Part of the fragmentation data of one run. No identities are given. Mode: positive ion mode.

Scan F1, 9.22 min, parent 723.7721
Product m/z|RelativeIntensity
88.1142|8.3
339.2907|13.1
340.2946|9.3
349.3439|4.1
396.3189|4.4
409.3337|4.7
410.3369|8.6
423.3419|15.4
423.3783|15.2
424.3441|16.5
424.3823|19.6
437.3621|10.2
438.3723|8.4
449.3603|5.4
450.3662|7.3
451.3889|6.2
478.3921|8.4
507.4311|5.8
535.4785|4.1
536.4697|7.9
578.5184|7.1
590.5181|15.2
618.5355|4.9
618.5642|8.4
636.6682|6.2
688.6321|100.0
706.6507|4.5
723.7620|15.5

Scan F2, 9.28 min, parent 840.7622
Product m/z|RelativeIntensity
517.4230|4.5
518.4266|9.7
519.4315|11.3
520.4402|4.9
521.4537|13.6
523.4705|33.8
524.4727|17.3
525.4769|15.6
542.4306|4.3
543.4288|5.0
545.4516|7.6
549.4873|100.0
551.5012|94.9
552.5066|4.8
553.5135|5.2
565.4797|9.3
566.4849|35.3
567.4876|44.6
577.5187|13.4
593.5149|5.2
594.5132|13.2
595.5201|18.7
805.7261|13.8
823.7186|39.7

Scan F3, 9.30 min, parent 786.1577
Product m/z|RelativeIntensity
161.1238|17.6
485.3296|5.1
487.3564|7.6
487.3792|25.5
489.3901|12.8
491.4023|15.3
513.3889|52.3
524.4714|10.6
525.4738|10.6
527.4125|63.6
563.4865|37.2
563.5023|75.5
563.5233|11.0
575.5052|33.2
599.5179|28.2
601.5188|17.0
603.5294|100.0
609.8569|11.4
769.6326|12.8

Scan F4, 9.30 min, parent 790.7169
Product m/z|RelativeIntensity
261.2214|4.9
262.2258|4.6
263.2353|5.1
489.3925|17.4
490.3962|45.6
491.4039|76.6
492.4124|93.1
493.4160|100.0
494.4283|40.9
495.4300|36.9
516.4125|7.6
517.4197|16.1
518.4269|23.4
519.4313|26.2
520.4448|4.4
521.4498|5.2
544.4435|8.0
545.4484|13.6
546.4562|9.9
547.4613|12.2
572.4738|12.1
573.4772|25.4
574.4877|16.4
575.4925|23.6
576.5043|4.4
577.5075|5.5
599.4989|10.3
600.5045|42.7
601.5089|87.2
602.5201|28.5
603.5231|50.2
755.6426|13.5
773.6537|78.4

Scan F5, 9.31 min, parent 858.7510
Product m/z|RelativeIntensity
88.1147|9.0
547.4716|45.5
573.4865|6.5
575.5052|6.4
599.5007|10.3
601.5189|27.2
602.5224|11.4
840.7515|4.2
841.6870|9.0
858.7437|100.0

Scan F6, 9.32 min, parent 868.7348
Product m/z|RelativeIntensity
88.1147|2.1
549.4872|7.6
550.4911|14.2
551.4960|25.8
552.5048|16.5
553.5075|14.9
575.5023|7.5
576.5057|25.6
577.5106|42.2
578.5208|23.3
579.5233|27.3
593.5044|2.1
594.5040|3.8
595.5208|4.8
605.5484|1.8
833.7433|16.5
850.7678|1.8
851.7545|16.8
868.7427|100.0

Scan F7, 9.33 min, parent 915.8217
Product m/z|RelativeIntensity
277.2176|5.2
576.5067|5.8
600.5056|7.9
601.5178|25.7
602.5212|48.6
603.5336|12.4
604.5366|25.4
615.4974|56.3
616.5003|97.9
617.5128|28.8
618.5156|55.5
642.5159|6.2
880.7435|8.5
898.7531|100.0

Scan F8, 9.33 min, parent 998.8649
Product m/z|RelativeIntensity
88.1144|0.8
102.1301|10.6
383.2454|1.3
399.2293|1.0
493.3733|0.8
493.4038|1.5
509.3890|0.5
535.4011|0.8
557.4246|0.6
601.5258|2.2
603.5298|3.3
603.5527|3.2
605.5506|0.8
615.4899|1.2
629.5555|0.8
635.4778|1.8
663.4593|0.8
699.5272|0.9
725.4055|0.7
742.6123|0.7
839.6771|2.1
879.7352|2.5
879.7810|1.2
897.7559|2.7
913.7330|1.5
940.7466|2.0
963.7518|1.0
963.8207|1.0
981.7465|0.8
981.7787|2.0
998.8607|100.0

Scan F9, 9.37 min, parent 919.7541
Product m/z|RelativeIntensity
601.5167|39.6
602.5209|69.6
603.5323|16.9
604.5354|31.2
866.7646|7.5
884.7739|100.0
902.7874|12.1

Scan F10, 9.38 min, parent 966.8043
Product m/z|RelativeIntensity
337.2711|0.9
575.4927|2.3
577.5092|1.6
597.4921|1.4
599.4960|0.7
603.5353|6.9
615.5056|1.7
616.4755|0.9
617.5096|8.4
619.5286|3.4
620.5463|0.7
621.5443|1.4
623.4982|0.9
625.5173|3.2
627.5275|1.0
629.5347|1.3
641.5059|1.4
643.5193|1.6
645.5444|0.8
649.5150|2.7
651.5318|7.9
653.5508|3.5
653.5837|0.8
665.5143|0.9
666.5298|0.9
667.5267|5.3
669.5408|4.1
695.5446|0.7
871.7398|0.9
877.6379|0.8
878.6612|1.0
878.6825|1.8
931.7736|14.0
948.7692|3.6
949.7745|13.4
966.8013|100.0

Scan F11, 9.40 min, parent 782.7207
Product m/z|RelativeIntensity
88.1146|26.5
495.4439|3.7
523.4694|21.3
551.5024|40.1
579.5333|4.3
765.6547|3.2
782.7123|100.0

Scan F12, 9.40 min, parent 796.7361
Product m/z|RelativeIntensity
74.1006|5.4
102.1298|23.8
197.0813|4.8
495.3966|1.8
499.3727|1.5
509.4626|2.1
509.4923|4.4
523.4518|2.7
537.4504|1.6
537.4861|10.7
549.4723|1.3
551.4943|1.8
564.5053|1.0
565.5295|1.0
573.4877|2.6
575.4775|1.0
575.4967|1.0
607.5554|3.0
778.6852|1.1
779.6336|1.1
779.6721|1.9
796.7279|100.0

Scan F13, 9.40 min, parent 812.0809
Product m/z|RelativeIntensity
88.1144|70.0
89.1169|22.0
116.1438|21.6
197.0847|4.9
299.1677|6.1
467.4171|20.3
514.4921|13.3
515.4000|16.0
523.4601|8.0
538.4434|27.2
550.4755|19.3
551.4939|43.5
552.4951|30.3
566.4965|8.4
576.5158|11.3
577.5219|22.5
578.5134|36.2
578.5475|5.6
579.5172|100.0
579.5749|8.5
580.5276|89.4
589.5278|14.2
793.7333|13.2
794.6879|24.8
794.7296|9.9
795.6669|6.6

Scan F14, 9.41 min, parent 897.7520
Product m/z|RelativeIntensity
277.2170|5.5
579.5189|1.4
603.5331|12.9
613.4775|3.8
615.4970|31.3
617.5108|2.9
641.5099|1.3
897.7465|100.0

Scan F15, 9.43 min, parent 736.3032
Product m/z|RelativeIntensity
407.3026|12.6
437.3660|100.0
439.3760|75.0
439.3926|39.1
463.3774|97.2
463.3989|20.1
463.4604|13.4
465.3507|20.1
465.3972|47.0
491.4335|6.9
519.4408|41.1
521.4563|32.0
521.4874|21.3
547.4551|7.3
547.4816|36.4
549.4698|7.3
549.4902|73.0
575.4916|14.9
575.5106|82.2
603.5109|45.9
701.5706|16.5
701.6288|49.5

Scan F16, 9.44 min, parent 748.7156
Product m/z|RelativeIntensity
282.2876|8.9
300.2851|7.7
466.3951|14.7
466.4195|3.5
467.3935|2.8
467.4178|3.8
468.4188|13.0
482.4685|2.8
491.4038|3.6
492.4109|6.8
494.4130|3.9
494.4395|5.3
510.4845|6.5
510.5031|3.3
519.4390|6.2
520.4359|9.0
520.4597|4.4
520.5068|66.1
521.4653|11.0
522.4579|3.7
522.4789|2.8
538.5236|7.8
547.4791|3.8
548.4698|10.2
548.4983|6.4
550.4972|4.5
575.5026|3.1
576.4953|7.7
577.5065|3.1
748.7114|100.0

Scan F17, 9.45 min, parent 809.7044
Product m/z|RelativeIntensity
88.1145|25.8
521.4571|4.1
522.4568|4.1
523.4705|8.2
524.4802|12.3
549.4902|5.1
550.4900|15.2
552.5010|9.9
577.5164|36.4
578.5218|100.0
606.5551|9.3
792.6762|8.1

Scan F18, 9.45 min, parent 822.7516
Product m/z|RelativeIntensity
74.0992|3.4
102.1294|31.8
509.4502|2.2
521.4567|1.9
523.4794|2.7
535.4651|2.1
547.4865|1.5
549.4923|7.9
551.4975|4.1
563.5068|5.5
566.4973|1.5
577.5124|3.4
599.4918|2.2
603.5334|1.3
787.7078|3.6
805.6149|2.1
805.6610|4.5
805.7843|4.1
822.7447|100.0

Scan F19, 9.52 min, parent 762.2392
Product m/z|RelativeIntensity
300.2918|7.2
463.3781|35.8
465.3798|35.8
465.3977|17.9
489.3963|27.6
491.4067|18.4
495.4243|9.2
509.4532|18.8
545.4572|38.8
575.5026|54.8
579.5296|100.0
727.6290|44.8

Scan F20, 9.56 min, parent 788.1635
Product m/z|RelativeIntensity
250.2461|15.3
488.4809|100.0
490.5015|12.8
491.3990|4.3
502.3950|30.3
513.3936|13.1
514.3849|19.7
514.4078|13.1
549.4829|9.1
563.5049|13.8
564.5053|68.2
564.5338|13.8
565.4892|18.4
565.5176|36.7
577.4879|13.9
770.7178|5.4
770.7374|37.5
770.7766|5.4

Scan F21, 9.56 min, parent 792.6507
Product m/z|RelativeIntensity
263.2379|5.0
264.2401|4.2
491.4080|24.9
492.4121|60.8
493.4193|86.3
494.4279|100.0
495.4321|96.0
496.4438|30.3
497.4463|28.0
517.4241|18.5
518.4276|59.9
519.4323|70.8
520.4446|36.2
521.4468|36.2
522.4634|4.1
523.4608|4.9
545.4545|9.8
546.4588|33.1
547.4630|44.6
548.4730|18.9
549.4780|17.8
573.4871|10.7
574.4902|42.9
575.4943|72.5
576.5054|40.8
577.5085|61.3
601.5180|9.1
602.5218|38.4
603.5250|66.6
604.5359|12.9
605.5391|19.1
757.6581|11.6
775.6696|48.2

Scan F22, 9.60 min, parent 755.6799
Product m/z|RelativeIntensity
440.3858|2.5
453.3901|4.6
454.3985|9.0
455.4003|11.4
456.3994|6.7
467.4107|3.3
468.4026|1.9
479.4136|3.5
480.3976|3.5
480.4210|2.1
481.4168|10.5
482.4228|11.8
483.4432|2.3
494.4232|3.9
495.4364|2.7
496.4380|3.0
507.4475|3.3
508.4395|2.7
509.4534|6.3
510.4532|3.4
511.4602|1.8
535.4691|2.8
537.4800|6.2
538.4882|7.3
540.4843|4.5
551.4946|2.1
565.5136|9.4
566.4985|2.1
566.5207|2.3
577.5190|1.9
578.5212|4.2
579.5251|6.1
579.5417|2.7
580.5308|9.2
594.5252|5.1
755.6779|100.0

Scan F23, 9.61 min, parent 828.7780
Product m/z|RelativeIntensity
161.1333|7.0
481.4235|11.7
507.4397|68.4
509.4533|6.9
526.3969|15.1
527.4025|23.5
528.4125|17.8
529.4183|43.2
530.4273|11.2
531.4362|36.2
533.4547|21.0
535.4735|8.2
543.4414|7.7
547.4740|5.4
555.4418|15.0
557.4536|12.5
559.4705|5.6
561.4886|13.1
569.4568|14.5
571.4708|17.7
573.4861|44.6
575.5026|16.9
583.4711|8.0
585.4854|6.7
597.4813|8.2
599.5020|18.6
601.5187|19.6
603.5328|15.0
604.5372|65.8
605.5399|100.0
611.4988|7.9
625.5203|6.5
627.5349|6.8
793.6667|6.9
810.7673|34.8
811.6750|68.8

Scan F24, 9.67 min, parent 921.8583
Product m/z|RelativeIntensity
575.5016|6.1
576.5054|12.5
577.5164|19.4
578.5208|30.1
579.5219|7.5
580.5273|4.7
598.4899|4.3
599.4920|5.9
600.5012|6.9
601.5128|30.0
602.5202|53.1
603.5319|33.2
604.5355|74.1
605.5443|67.0
606.5499|84.6
618.5132|5.0
619.5255|27.0
620.5313|66.7
621.5350|100.0
622.5387|94.6
624.5052|5.1
630.5504|4.2
631.5651|6.8
632.5698|17.6
646.5477|4.4
647.5568|21.5
648.5590|36.3
868.7835|8.0
872.7432|9.4
886.7883|91.8
903.8048|4.2
904.7930|42.7

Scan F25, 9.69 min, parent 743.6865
Product m/z|RelativeIntensity
440.3837|1.2
441.3832|1.6
442.3916|1.0
467.4068|4.7
468.4121|13.5
469.4149|25.0
470.4165|16.3
495.4346|4.2
496.4451|10.9
497.4430|21.1
498.4492|15.0
523.4693|3.0
524.4720|9.8
525.4787|19.2
526.4784|18.8
552.5034|2.4
553.5115|3.6
554.5118|5.3
743.6808|100.0

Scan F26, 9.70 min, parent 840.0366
Product m/z|RelativeIntensity
88.1140|82.7
89.1178|23.0
116.1442|44.5
117.1487|10.3
314.2803|5.7
495.4413|7.2
523.4780|16.1
524.4822|19.8
538.4386|6.3
549.4827|8.2
550.4924|14.1
551.4967|25.8
552.4930|11.2
565.4785|12.0
566.4828|17.3
577.5095|10.8
578.5268|41.2
579.5215|100.0
580.5289|78.9
593.5090|6.1
594.5276|13.0
606.5575|10.2
608.5443|8.0
608.5621|16.6
771.6299|7.0
821.7390|10.3
822.7053|19.4
822.7518|13.4

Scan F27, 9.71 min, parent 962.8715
Product m/z|RelativeIntensity
88.1148|30.9
261.2201|4.2
277.2179|17.6
339.2936|4.4
493.4004|10.9
507.4336|5.4
523.4353|6.4
531.4155|5.5
573.4756|4.3
599.5040|22.0
601.5201|7.1
603.5242|15.5
605.4702|11.8
605.5439|10.3
615.5012|41.3
617.5043|14.6
627.5267|7.5
627.5530|5.5
629.5599|21.3
631.5684|19.0
633.5720|100.0
643.5399|9.0
645.5420|55.2
651.5269|19.8
663.5475|5.1
671.5463|5.2
689.5802|5.2
804.6819|4.5
909.7928|31.5
911.7575|9.6
911.7975|42.7
927.8006|49.2
944.8232|15.9
945.6318|4.9
945.7271|12.9
945.7734|14.9

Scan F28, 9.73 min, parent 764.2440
Product m/z|RelativeIntensity
465.3964|66.5
467.3926|16.7
467.4261|100.0
491.4057|25.6
519.4409|35.1
549.4860|36.1
575.4994|55.5
579.5511|83.5

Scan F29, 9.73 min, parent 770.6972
Product m/z|RelativeIntensity
467.4037|1.4
468.4110|4.5
469.4136|9.0
470.4207|9.2
471.4007|1.0
471.4224|3.8
493.4496|2.6
494.4278|5.9
495.4323|12.2
496.4351|17.1
497.4401|10.9
498.4479|4.3
499.4543|2.7
522.4682|3.6
523.4645|6.7
524.4656|12.9
525.4702|8.2
526.4739|1.1
526.4952|0.7
527.4849|1.3
550.4880|3.9
551.4906|6.7
552.4949|10.7
553.5032|7.9
578.5090|2.7
579.5249|4.3
580.5278|9.6
581.5285|8.3
753.6768|1.5
753.6912|0.7
770.7023|100.0

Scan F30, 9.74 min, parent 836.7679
Product m/z|RelativeIntensity
88.1144|28.7
523.4716|4.4
549.4887|9.3
551.5039|7.8
563.4611|1.9
577.5175|40.8
605.5483|11.5
819.7031|2.3
836.7618|100.0

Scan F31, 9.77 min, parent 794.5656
Product m/z|RelativeIntensity
492.4135|4.3
493.4233|27.5
494.4282|56.4
495.4345|77.5
496.4437|84.3
497.4474|66.0
519.4406|28.9
520.4434|88.0
521.4477|94.4
522.4589|39.6
523.4626|41.3
547.4712|19.2
548.4747|63.3
549.4788|70.6
550.4901|17.7
551.4924|21.3
575.5031|18.3
576.5060|79.1
577.5091|100.0
578.5226|10.9
579.5229|15.0
604.5382|17.4
605.5394|26.1
777.6818|10.2

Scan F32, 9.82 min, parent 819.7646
Product m/z|RelativeIntensity
263.2376|7.1
519.4387|60.4
520.4421|80.0
521.4536|79.4
522.4564|100.0
523.4695|9.7
524.4748|17.4
545.4547|36.8
546.4578|62.4
547.4698|41.0
548.4725|67.9
573.4858|33.3
574.4888|66.7
575.5013|24.2
576.5037|52.9
601.5165|45.4
602.5193|91.4
604.5351|10.3
784.6867|8.6
802.6960|42.9
817.0957|4.3

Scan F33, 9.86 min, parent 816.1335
Product m/z|RelativeIntensity
250.2517|12.3
252.2709|41.0
516.5164|95.4
518.5226|100.0
518.5494|11.8
519.4395|70.6
521.4505|81.1
530.5336|17.8
535.4658|52.3
544.5486|6.0
545.4497|54.3
573.4713|18.6

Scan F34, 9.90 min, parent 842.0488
Product m/z|RelativeIntensity
88.1131|68.4
89.1176|16.7
89.1212|5.6
250.2527|14.0
542.5339|34.4
544.5213|13.8
544.5482|100.0
553.5154|27.8
554.5146|20.9
599.4865|14.5
599.5211|14.5
823.7152|17.0
824.7809|34.0

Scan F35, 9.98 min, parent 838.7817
Product m/z|RelativeIntensity
88.1140|29.0
495.4470|1.6
521.4571|3.9
522.4617|4.3
523.4681|2.0
549.5001|1.7
550.4850|3.8
551.4678|1.3
551.4999|2.5
551.5179|1.9
565.4829|1.3
579.5142|1.3
579.5489|2.1
607.5569|1.8
607.5914|1.3
773.5428|1.5
778.6838|2.0
838.7761|100.0

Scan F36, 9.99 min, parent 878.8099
Product m/z|RelativeIntensity
74.0992|2.4
102.0987|2.5
102.1299|44.7
579.5042|1.9
591.5386|1.9
605.5415|2.5
878.8098|100.0

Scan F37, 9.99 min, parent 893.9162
Product m/z|RelativeIntensity
88.1140|34.7
89.1187|16.3
116.1438|100.0
117.1479|14.5
576.5120|14.6
577.5144|6.1
578.5225|23.4
579.5231|4.7
580.5360|4.7
594.5184|12.2
602.5037|4.8
605.5397|5.8
619.4990|6.8
620.5118|7.3
620.5347|17.4
876.7642|41.0

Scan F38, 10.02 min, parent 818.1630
Product m/z|RelativeIntensity
252.2636|16.6
518.5064|79.2
518.5291|95.1
519.4404|47.6
523.4755|95.5
545.4642|97.5
573.4969|100.0

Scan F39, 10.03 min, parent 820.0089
Product m/z|RelativeIntensity
263.2378|7.9
518.4197|5.9
519.4376|31.0
520.4399|50.4
521.4553|100.0
522.4578|83.6
523.4716|77.0
524.4609|5.6
524.4788|11.7
545.4546|26.8
546.4598|52.5
547.4717|85.8
548.4720|36.2
549.4830|50.3
550.4896|17.2
551.5065|5.2
552.5034|5.4
573.4886|20.8
574.4916|48.6
575.5024|70.3
576.5070|30.2
577.5151|28.8
578.5156|17.2
601.5097|20.1
602.5197|54.3
603.5320|23.4
802.6807|14.2
802.6978|13.2
803.7004|13.8

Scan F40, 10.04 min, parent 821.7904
Product m/z|RelativeIntensity
521.4541|54.8
522.4577|86.2
523.4698|42.7
524.4729|67.7
547.4698|58.9
548.4727|100.0
549.4850|33.5
550.4883|63.5
575.5007|42.7
576.5037|87.9
577.5170|9.7
578.5197|23.2
603.5327|11.9
604.5355|35.5
804.7117|9.6

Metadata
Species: Homo sapiens
Run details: dose: 1 uM; method: positive ion mode; material: white adipose tissue; time: 7 days
Dataset: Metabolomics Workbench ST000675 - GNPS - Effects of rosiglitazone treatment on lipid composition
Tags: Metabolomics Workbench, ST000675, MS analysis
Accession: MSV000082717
